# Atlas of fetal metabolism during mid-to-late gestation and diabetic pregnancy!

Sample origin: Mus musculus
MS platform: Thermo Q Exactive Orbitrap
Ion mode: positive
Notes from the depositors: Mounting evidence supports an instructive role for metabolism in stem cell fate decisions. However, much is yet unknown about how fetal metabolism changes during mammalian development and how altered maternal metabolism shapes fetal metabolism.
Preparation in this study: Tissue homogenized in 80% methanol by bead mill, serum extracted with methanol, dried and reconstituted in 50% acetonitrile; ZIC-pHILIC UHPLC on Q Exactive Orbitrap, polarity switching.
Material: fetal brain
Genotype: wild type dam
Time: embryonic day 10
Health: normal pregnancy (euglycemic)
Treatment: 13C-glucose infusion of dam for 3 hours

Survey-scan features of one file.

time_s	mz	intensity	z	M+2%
1487	245.2099	4.2e3	-	-
1487	184.0962	4.0e3	-	-
1487	170.0808	3.8e3	-	-
1491	210.1849	4.6e3	-	-
1491	135.0801	4.4e3	-	-
1491	179.1060	4.3e3	-	-
1495	251.1265	5.0e3	-	-
1495	468.3874	4.4e3	-	-
1498	101.0598	4.3e3	-	-
1498	177.0852	4.2e3	-	-
1498	400.8858	4.2e3	-	-
1498	180.1126	3.8e3	-	-
1502	231.1581	5.0e3	-	-
1502	394.0441	5.0e3	-	-
1502	294.1321	4.7e3	-	-
1502	269.2098	4.4e3	-	-
1502	285.1794	4.0e3	-	-
1502	187.1434	4.0e3	-	-
1505	179.1173	4.9e3	-	-
1505	324.1427	4.5e3	-	-
1505	232.1898	4.5e3	-	-
1509	212.1745	2.5e4	-	-
1509	212.0626	1.9e4	-	-
1509	219.1947	4.8e3	-	-
1509	199.1322	4.4e3	-	-
1513	238.1542	5.3e3	-	-
1513	229.1259	4.8e3	-	-
1513	177.1480	4.6e3	-	-
1513	196.1326	4.4e3	-	-
1516	408.3666	5.5e3	-	-
1516	424.3612	5.0e3	-	-
1516	254.1489	4.8e3	-	-
1516	224.0907	4.6e3	-	-
1520	230.2470	5.8e4	1	-
1520	410.1822	5.0e3	-	-
1520	225.1838	4.8e3	-	-
1520	91.0545	4.5e3	-	-
1520	309.1795	3.9e3	-	-
1523	212.0111	2.5e4	-	-
1523	171.1196	7.2e3	-	-
